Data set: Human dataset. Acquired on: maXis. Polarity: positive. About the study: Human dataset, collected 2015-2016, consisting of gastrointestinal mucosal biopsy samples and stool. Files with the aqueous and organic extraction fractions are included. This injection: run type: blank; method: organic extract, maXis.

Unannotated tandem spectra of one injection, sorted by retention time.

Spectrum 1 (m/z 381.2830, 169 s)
46.021: 28; 91.946: 34; 111.080: 58; 142.992: 30; 180.054: 28; 214.245: 100; 338.326: 61; 353.712: 29; 378.321: 36; 381.278: 65

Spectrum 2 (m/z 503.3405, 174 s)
123.077: 9; 184.885: 13; 195.064: 8; 203.096: 9; 210.032: 8; 320.855: 9; 500.352: 9; 501.312: 14; 501.341: 9; 503.341: 100

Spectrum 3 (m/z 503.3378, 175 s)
158.951: 10; 184.880: 15; 186.992: 11; 234.972: 10; 246.110: 10; 500.442: 10; 500.518: 11; 501.316: 18; 501.353: 11; 503.337: 100

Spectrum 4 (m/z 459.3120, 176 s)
162.897: 10; 184.887: 7; 234.009: 8; 244.244: 7; 277.097: 7; 291.026: 7; 293.088: 9; 343.933: 8; 457.334: 7; 459.310: 100

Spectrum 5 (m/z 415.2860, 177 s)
124.074: 8; 171.113: 8; 175.973: 7; 184.893: 8; 190.096: 9; 267.074: 7; 294.840: 8; 322.742: 7; 345.221: 11; 415.287: 100

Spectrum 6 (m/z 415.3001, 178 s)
91.059: 9; 109.080: 9; 109.102: 10; 150.045: 8; 172.123: 9; 184.884: 7; 184.988: 9; 215.146: 8; 413.267: 11; 415.300: 100

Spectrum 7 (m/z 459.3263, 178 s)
94.076: 10; 123.119: 9; 149.133: 12; 177.127: 9; 208.016: 8; 293.109: 9; 311.103: 11; 347.174: 8; 390.197: 9; 459.326: 100

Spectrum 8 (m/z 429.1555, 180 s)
118.953: 78; 169.118: 66; 170.037: 74; 186.979: 78; 192.990: 92; 255.047: 65; 309.259: 65; 325.203: 67; 415.148: 100; 427.404: 65

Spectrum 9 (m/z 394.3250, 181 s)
130.996: 4; 134.090: 22; 135.098: 5; 184.976: 3; 188.998: 5; 198.990: 4; 203.028: 3; 322.234: 3; 323.242: 4; 394.326: 100

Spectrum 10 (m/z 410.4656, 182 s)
135.120: 8; 151.001: 7; 158.966: 7; 168.981: 8; 213.024: 8; 214.255: 10; 239.145: 8; 251.145: 8; 304.201: 8; 410.464: 100

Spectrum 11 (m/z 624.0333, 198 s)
393.970: 4; 413.977: 3; 415.974: 2; 455.987: 3; 475.993: 4; 477.990: 4; 540.007: 15; 558.015: 5; 622.030: 100; 624.031: 3

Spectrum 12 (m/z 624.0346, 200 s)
393.973: 4; 413.975: 3; 455.986: 4; 475.995: 3; 477.989: 5; 540.006: 14; 541.005: 3; 558.017: 5; 622.029: 100; 624.035: 2

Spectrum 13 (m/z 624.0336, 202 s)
331.952: 3; 393.970: 3; 413.975: 3; 455.986: 4; 475.992: 3; 477.989: 5; 540.006: 14; 558.017: 6; 622.029: 100; 624.034: 3

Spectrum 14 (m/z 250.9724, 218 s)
115.960: 100; 130.979: 11; 134.962: 10; 142.076: 10; 150.100: 10; 167.914: 12; 185.062: 10; 188.878: 11; 217.879: 11; 243.781: 16

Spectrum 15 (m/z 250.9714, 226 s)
109.078: 10; 113.963: 14; 115.960: 100; 117.960: 15; 133.972: 32; 134.082: 11; 167.924: 11; 178.921: 11; 194.955: 10; 208.887: 10

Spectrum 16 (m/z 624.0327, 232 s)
393.970: 3; 415.971: 2; 455.986: 3; 475.993: 3; 477.989: 6; 540.005: 10; 541.006: 2; 558.015: 4; 622.029: 100; 624.033: 3

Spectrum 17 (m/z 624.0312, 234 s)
393.969: 4; 413.978: 3; 455.985: 4; 475.993: 4; 477.988: 5; 540.006: 13; 541.007: 2; 558.016: 5; 622.028: 100; 624.033: 2

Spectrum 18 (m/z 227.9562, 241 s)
97.969: 49; 100.932: 16; 118.942: 18; 128.945: 21; 136.951: 27; 145.930: 100; 148.088: 21; 153.952: 15; 163.942: 28; 186.956: 27

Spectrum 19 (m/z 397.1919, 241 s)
111.966: 15; 112.096: 14; 115.959: 100; 116.966: 16; 133.970: 28; 229.920: 29; 268.929: 17; 271.932: 30; 283.989: 14; 309.955: 18

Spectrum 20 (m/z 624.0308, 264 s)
393.969: 3; 455.986: 3; 475.993: 3; 477.988: 5; 540.004: 11; 558.014: 4; 622.029: 100

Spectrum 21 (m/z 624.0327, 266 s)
331.954: 2; 393.970: 3; 413.977: 2; 455.986: 3; 475.993: 3; 477.989: 6; 540.005: 13; 558.015: 5; 622.029: 100; 624.031: 2

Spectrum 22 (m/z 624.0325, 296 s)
393.969: 3; 415.970: 2; 455.987: 3; 475.993: 3; 477.988: 5; 540.004: 12; 558.014: 4; 622.029: 100; 624.032: 3

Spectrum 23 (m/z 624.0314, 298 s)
331.953: 2; 393.968: 3; 413.975: 2; 455.986: 3; 475.991: 4; 477.988: 4; 540.005: 14; 558.015: 4; 622.028: 100; 624.032: 2

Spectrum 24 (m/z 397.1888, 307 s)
115.959: 100; 127.993: 33; 141.958: 28; 236.151: 18; 243.938: 26; 247.935: 26; 254.999: 18; 285.176: 19; 335.821: 19; 373.972: 28

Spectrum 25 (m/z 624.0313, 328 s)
393.970: 3; 413.975: 3; 455.985: 3; 475.991: 3; 477.989: 6; 540.005: 14; 541.008: 2; 558.015: 5; 622.028: 100; 624.032: 2

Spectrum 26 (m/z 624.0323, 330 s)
393.969: 4; 413.976: 2; 455.986: 2; 475.992: 4; 477.988: 6; 540.005: 14; 558.015: 5; 622.029: 100; 624.034: 2

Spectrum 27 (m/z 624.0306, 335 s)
393.969: 3; 475.992: 3; 477.987: 6; 540.005: 14; 541.008: 2; 558.015: 4; 622.029: 100; 624.032: 2

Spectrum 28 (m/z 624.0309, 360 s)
331.952: 3; 393.970: 2; 415.973: 3; 455.986: 3; 475.992: 3; 477.988: 6; 540.005: 13; 558.016: 4; 622.029: 100; 624.033: 3

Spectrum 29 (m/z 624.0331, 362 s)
351.960: 2; 393.969: 3; 413.975: 2; 455.985: 3; 475.994: 3; 477.987: 4; 540.005: 13; 558.016: 4; 622.029: 100; 624.032: 3

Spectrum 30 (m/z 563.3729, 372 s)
133.111: 9; 215.001: 9; 316.998: 8; 333.908: 7; 353.994: 8; 366.881: 7; 386.134: 8; 431.749: 11; 457.057: 8; 563.374: 100

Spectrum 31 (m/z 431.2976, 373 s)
155.038: 9; 259.876: 9; 286.938: 9; 301.175: 10; 314.088: 13; 328.179: 10; 331.184: 11; 355.196: 10; 371.771: 9; 431.295: 100

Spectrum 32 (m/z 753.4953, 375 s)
195.141: 8; 226.082: 8; 263.090: 8; 359.166: 9; 371.039: 9; 380.119: 9; 384.028: 9; 441.844: 8; 493.186: 10; 753.495: 100

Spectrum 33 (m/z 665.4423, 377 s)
295.226: 5; 407.949: 5; 460.928: 5; 469.791: 5; 540.000: 11; 558.038: 6; 559.334: 5; 622.027: 100; 623.024: 17; 665.446: 31

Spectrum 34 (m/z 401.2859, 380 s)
115.962: 11; 117.960: 14; 119.960: 6; 131.976: 8; 133.965: 6; 189.003: 6; 283.263: 7; 311.945: 5; 331.955: 7; 401.286: 100

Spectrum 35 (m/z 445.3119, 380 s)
151.152: 13; 158.968: 11; 184.895: 12; 219.814: 14; 273.992: 14; 277.109: 15; 354.140: 12; 388.113: 12; 403.141: 11; 445.312: 100

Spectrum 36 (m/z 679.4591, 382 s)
138.128: 9; 179.075: 9; 263.216: 9; 335.126: 9; 416.837: 9; 459.077: 9; 536.010: 9; 622.037: 10; 677.567: 10; 679.458: 100

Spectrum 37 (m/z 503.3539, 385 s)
126.983: 8; 132.096: 8; 184.891: 10; 201.953: 10; 276.872: 9; 324.868: 8; 367.757: 9; 400.917: 9; 500.368: 8; 503.355: 100

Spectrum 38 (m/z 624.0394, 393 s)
351.963: 3; 393.977: 3; 455.992: 3; 476.000: 4; 477.994: 6; 540.011: 12; 541.015: 3; 558.024: 5; 622.037: 100; 624.041: 3

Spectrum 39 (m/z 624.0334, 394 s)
393.970: 3; 413.975: 2; 415.972: 2; 455.987: 4; 475.993: 3; 477.989: 6; 540.005: 13; 558.017: 4; 622.029: 100; 624.034: 3

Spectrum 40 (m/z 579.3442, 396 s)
150.065: 9; 150.104: 9; 161.056: 9; 184.881: 12; 301.135: 13; 343.221: 12; 359.227: 11; 407.925: 9; 577.379: 31; 579.344: 100

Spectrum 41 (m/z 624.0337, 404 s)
351.962: 3; 393.971: 3; 413.974: 2; 455.986: 4; 475.995: 3; 477.991: 7; 540.005: 13; 558.016: 5; 622.030: 100; 624.034: 3

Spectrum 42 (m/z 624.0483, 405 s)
393.981: 4; 415.982: 2; 455.995: 4; 476.003: 4; 478.000: 7; 540.019: 13; 541.021: 2; 558.026: 4; 622.043: 100; 624.045: 3

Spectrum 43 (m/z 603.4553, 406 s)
131.041: 8; 184.894: 10; 271.930: 8; 286.827: 8; 332.262: 7; 352.277: 8; 466.113: 7; 469.298: 8; 585.431: 8; 603.456: 100

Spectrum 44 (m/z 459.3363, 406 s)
137.096: 10; 231.113: 17; 235.061: 10; 252.119: 11; 291.128: 11; 292.099: 11; 339.193: 11; 377.192: 11; 457.314: 14; 459.338: 100

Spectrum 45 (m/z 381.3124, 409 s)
109.105: 43; 135.090: 46; 139.141: 49; 175.115: 46; 214.263: 100; 231.126: 46; 321.262: 45; 338.358: 82; 370.802: 51; 381.314: 60

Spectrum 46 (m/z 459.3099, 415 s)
122.011: 8; 135.043: 10; 139.994: 8; 174.139: 8; 214.982: 9; 253.197: 8; 289.066: 8; 302.780: 8; 317.053: 7; 459.311: 100

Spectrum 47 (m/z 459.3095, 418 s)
149.049: 11; 154.982: 11; 158.959: 16; 165.051: 12; 193.775: 13; 275.023: 12; 277.096: 14; 321.229: 12; 435.047: 13; 459.310: 100

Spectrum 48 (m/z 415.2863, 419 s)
121.029: 9; 184.884: 8; 188.999: 8; 223.092: 8; 301.018: 8; 349.154: 9; 353.898: 9; 398.084: 8; 413.283: 9; 415.286: 100

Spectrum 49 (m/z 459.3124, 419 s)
99.022: 8; 125.081: 9; 133.079: 9; 183.021: 10; 249.067: 9; 301.174: 10; 379.078: 10; 399.249: 9; 457.344: 14; 459.309: 100

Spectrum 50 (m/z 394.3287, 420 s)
119.073: 2; 134.091: 20; 135.093: 2; 146.988: 2; 158.989: 2; 173.001: 2; 203.030: 2; 322.237: 5; 323.246: 4; 394.329: 100

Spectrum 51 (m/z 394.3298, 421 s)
134.091: 13; 134.114: 2; 135.099: 5; 142.996: 2; 156.058: 2; 173.007: 2; 252.172: 2; 322.237: 4; 324.255: 2; 394.329: 100

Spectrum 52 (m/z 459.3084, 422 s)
121.004: 10; 170.987: 10; 183.038: 9; 184.878: 9; 243.064: 9; 260.125: 8; 293.087: 12; 317.186: 8; 327.227: 8; 459.309: 100

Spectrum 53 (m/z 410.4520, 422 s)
137.978: 11; 140.064: 11; 148.983: 10; 186.216: 10; 196.000: 11; 214.243: 12; 239.138: 11; 289.241: 11; 361.744: 11; 410.456: 100

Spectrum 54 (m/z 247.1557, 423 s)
107.054: 29; 124.082: 100; 125.084: 22; 139.059: 14; 140.003: 11; 148.078: 59; 161.099: 13; 165.105: 32; 197.984: 12; 222.136: 10

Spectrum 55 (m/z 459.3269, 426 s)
131.922: 10; 139.970: 12; 147.964: 10; 199.028: 10; 231.119: 10; 308.061: 11; 344.849: 11; 374.143: 11; 415.271: 10; 459.327: 100

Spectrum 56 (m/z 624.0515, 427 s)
331.962: 3; 393.980: 4; 413.989: 3; 455.999: 3; 476.005: 4; 478.002: 11; 540.020: 14; 558.031: 4; 622.046: 100; 624.052: 3

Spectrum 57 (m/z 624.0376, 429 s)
331.955: 4; 393.973: 4; 455.991: 4; 475.997: 5; 477.992: 6; 540.009: 14; 541.013: 4; 558.022: 5; 622.035: 100; 624.036: 3

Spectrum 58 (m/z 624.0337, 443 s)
393.970: 4; 455.986: 3; 475.990: 3; 477.989: 7; 540.004: 13; 541.012: 2; 558.016: 4; 622.029: 100; 624.032: 3

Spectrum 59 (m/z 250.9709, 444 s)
115.961: 100; 116.959: 12; 117.961: 17; 133.970: 26; 158.145: 14; 167.929: 13; 191.874: 12; 204.151: 13; 220.885: 13; 231.873: 12

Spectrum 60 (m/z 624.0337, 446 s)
393.969: 6; 415.971: 3; 455.988: 3; 475.994: 4; 477.988: 6; 540.006: 14; 541.008: 2; 558.016: 5; 622.029: 100; 624.034: 3

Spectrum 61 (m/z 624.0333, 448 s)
329.959: 2; 393.969: 3; 413.977: 2; 455.987: 3; 475.994: 4; 477.988: 6; 540.005: 15; 558.017: 3; 622.029: 100; 624.031: 2

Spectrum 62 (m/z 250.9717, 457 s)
113.965: 25; 115.959: 100; 117.962: 21; 133.968: 35; 149.908: 12; 150.910: 11; 160.974: 12; 191.853: 13; 207.865: 11; 207.908: 12

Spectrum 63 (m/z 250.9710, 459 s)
113.963: 22; 115.960: 100; 117.960: 22; 121.027: 10; 133.971: 30; 159.021: 11; 167.915: 10; 169.938: 12; 181.984: 11; 203.932: 10

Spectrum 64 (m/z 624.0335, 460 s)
331.954: 2; 393.970: 3; 415.973: 2; 455.985: 3; 475.993: 4; 477.988: 5; 540.006: 12; 558.015: 4; 622.029: 100; 624.033: 3

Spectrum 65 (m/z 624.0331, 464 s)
351.959: 2; 393.970: 3; 415.973: 2; 455.986: 3; 475.993: 3; 477.988: 5; 540.006: 10; 558.016: 5; 622.029: 100; 624.032: 3

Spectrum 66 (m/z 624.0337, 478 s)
331.953: 2; 393.969: 4; 415.970: 2; 455.986: 3; 475.992: 3; 477.988: 5; 540.005: 15; 558.016: 5; 622.029: 100; 624.035: 2

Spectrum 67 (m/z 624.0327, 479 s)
393.970: 4; 413.975: 2; 415.971: 2; 455.987: 3; 475.992: 3; 477.989: 6; 540.004: 12; 558.013: 4; 622.029: 100; 624.034: 3

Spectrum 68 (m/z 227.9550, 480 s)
100.931: 48; 101.940: 21; 113.965: 26; 117.938: 23; 118.943: 77; 135.946: 19; 141.960: 20; 144.921: 18; 145.930: 100; 163.939: 50

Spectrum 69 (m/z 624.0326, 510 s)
331.954: 2; 393.970: 4; 413.975: 2; 455.985: 3; 475.992: 3; 477.987: 5; 540.005: 12; 558.015: 4; 622.029: 100; 624.032: 3

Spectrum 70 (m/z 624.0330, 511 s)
393.970: 3; 413.975: 3; 415.971: 2; 455.986: 3; 475.990: 3; 477.988: 5; 540.005: 14; 558.015: 5; 622.029: 100; 624.033: 2

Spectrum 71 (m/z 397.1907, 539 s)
97.969: 16; 113.966: 17; 114.963: 13; 115.960: 100; 127.991: 21; 133.966: 15; 173.007: 14; 247.932: 13; 313.208: 14; 331.952: 17

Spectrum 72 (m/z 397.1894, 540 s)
97.968: 24; 115.959: 100; 145.011: 14; 192.002: 12; 229.923: 14; 295.985: 14; 307.969: 17; 331.950: 13; 337.800: 12; 373.958: 13

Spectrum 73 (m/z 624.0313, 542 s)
393.969: 3; 413.976: 2; 455.985: 2; 475.992: 3; 477.988: 6; 540.004: 13; 558.015: 4; 622.028: 100; 624.033: 2

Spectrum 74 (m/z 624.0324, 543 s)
393.968: 4; 413.976: 2; 415.972: 2; 455.986: 3; 475.992: 3; 477.988: 5; 540.004: 14; 558.016: 4; 622.029: 100; 624.032: 2

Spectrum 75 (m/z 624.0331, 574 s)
393.969: 3; 415.971: 2; 455.985: 3; 475.992: 4; 477.988: 6; 540.005: 13; 558.015: 4; 622.028: 100

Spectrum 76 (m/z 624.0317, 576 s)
393.970: 3; 413.976: 2; 415.971: 2; 455.985: 3; 475.991: 3; 477.987: 5; 540.004: 13; 558.014: 4; 622.029: 100; 624.032: 3

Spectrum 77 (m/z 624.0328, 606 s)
331.954: 3; 393.968: 5; 413.976: 3; 415.971: 3; 455.987: 3; 475.992: 4; 477.989: 6; 540.005: 16; 558.015: 5; 622.029: 100

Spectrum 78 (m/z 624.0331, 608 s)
331.955: 2; 393.971: 3; 415.972: 2; 455.985: 3; 475.994: 3; 477.988: 6; 540.006: 14; 558.016: 5; 622.029: 100; 624.033: 2

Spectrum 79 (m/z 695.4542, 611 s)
121.969: 9; 123.082: 9; 191.042: 9; 311.136: 10; 328.990: 10; 433.212: 9; 438.366: 12; 444.145: 9; 561.480: 11; 695.452: 100

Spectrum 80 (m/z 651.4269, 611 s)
188.010: 10; 348.147: 11; 353.183: 10; 423.843: 11; 426.211: 10; 433.771: 13; 458.158: 11; 511.096: 10; 588.326: 10; 651.429: 100

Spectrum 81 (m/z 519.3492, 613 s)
169.004: 10; 177.111: 11; 200.098: 9; 234.014: 11; 248.127: 9; 301.138: 10; 393.197: 10; 393.753: 9; 517.342: 13; 519.351: 100

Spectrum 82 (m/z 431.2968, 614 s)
98.968: 14; 133.930: 28; 160.987: 14; 209.885: 14; 245.787: 25; 325.205: 14; 327.168: 14; 384.238: 14; 397.755: 14; 431.296: 100

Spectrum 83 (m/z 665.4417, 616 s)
289.942: 3; 385.857: 2; 411.256: 2; 477.984: 6; 540.002: 4; 558.013: 4; 622.028: 48; 622.106: 3; 623.029: 8; 665.443: 100

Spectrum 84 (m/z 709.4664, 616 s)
158.968: 5; 231.098: 7; 265.304: 5; 305.173: 4; 343.784: 4; 360.162: 4; 401.172: 4; 532.913: 4; 707.440: 6; 709.469: 100

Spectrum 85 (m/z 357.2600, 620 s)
135.925: 9; 151.142: 10; 186.976: 9; 220.882: 11; 227.810: 11; 271.003: 12; 274.134: 10; 282.832: 10; 339.200: 11; 357.262: 100

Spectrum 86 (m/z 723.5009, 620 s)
117.097: 3; 248.192: 4; 331.164: 3; 355.901: 3; 357.154: 3; 483.870: 3; 683.339: 3; 703.692: 3; 721.612: 3; 723.503: 100

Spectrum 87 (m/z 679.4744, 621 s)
124.002: 2; 133.088: 2; 146.998: 2; 177.119: 4; 195.090: 2; 206.057: 2; 432.256: 2; 514.831: 2; 552.532: 2; 679.473: 100

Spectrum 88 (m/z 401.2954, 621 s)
115.967: 23; 117.961: 18; 133.970: 9; 149.129: 8; 161.978: 10; 213.075: 8; 254.929: 8; 295.896: 11; 341.183: 12; 401.293: 100

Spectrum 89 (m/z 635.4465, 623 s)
149.153: 8; 237.070: 7; 263.887: 6; 311.129: 7; 338.194: 7; 357.157: 15; 415.954: 6; 504.331: 7; 594.333: 8; 635.446: 100

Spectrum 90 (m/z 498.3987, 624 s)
133.086: 36; 175.958: 13; 206.032: 13; 239.149: 15; 366.029: 13; 366.961: 13; 495.328: 100; 495.391: 14; 496.283: 16; 496.331: 65

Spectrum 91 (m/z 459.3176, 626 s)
135.174: 4; 140.896: 3; 149.970: 4; 160.981: 5; 184.886: 3; 219.977: 3; 229.103: 4; 290.753: 3; 298.827: 3; 459.318: 100

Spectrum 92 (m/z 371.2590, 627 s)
113.975: 8; 130.989: 9; 137.055: 7; 158.984: 7; 168.049: 8; 268.258: 8; 283.277: 8; 326.195: 7; 327.222: 7; 371.260: 100

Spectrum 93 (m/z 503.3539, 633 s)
155.023: 8; 204.037: 9; 238.104: 8; 268.209: 7; 321.143: 7; 334.184: 8; 403.125: 8; 447.238: 8; 501.340: 18; 503.355: 100

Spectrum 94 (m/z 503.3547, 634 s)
133.089: 10; 151.935: 9; 154.020: 9; 321.137: 12; 321.195: 9; 337.133: 14; 444.309: 9; 496.689: 10; 501.346: 11; 503.352: 100

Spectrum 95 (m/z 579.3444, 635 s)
116.952: 12; 153.933: 13; 210.057: 14; 265.112: 12; 301.138: 21; 484.377: 12; 493.252: 12; 560.140: 12; 577.385: 72; 579.343: 100

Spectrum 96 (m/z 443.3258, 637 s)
233.021: 18; 259.164: 15; 278.107: 17; 315.208: 15; 331.952: 15; 341.222: 15; 353.760: 15; 370.218: 15; 419.212: 15; 443.327: 100

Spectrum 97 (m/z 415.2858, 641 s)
116.050: 9; 184.884: 7; 189.045: 7; 211.120: 7; 237.108: 7; 287.149: 7; 345.069: 7; 413.265: 14; 413.303: 8; 415.284: 100

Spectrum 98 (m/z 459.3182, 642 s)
162.903: 7; 164.924: 7; 184.016: 8; 221.218: 7; 315.152: 6; 317.147: 7; 341.195: 7; 343.215: 9; 457.338: 47; 459.318: 100

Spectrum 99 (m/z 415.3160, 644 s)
133.937: 7; 156.047: 8; 159.019: 8; 163.126: 7; 184.897: 18; 229.989: 8; 249.090: 10; 252.125: 8; 413.333: 15; 415.316: 100

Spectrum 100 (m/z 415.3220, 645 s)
103.065: 7; 140.074: 7; 141.965: 7; 169.012: 6; 231.978: 7; 241.054: 7; 247.069: 7; 329.262: 6; 413.328: 10; 415.322: 100
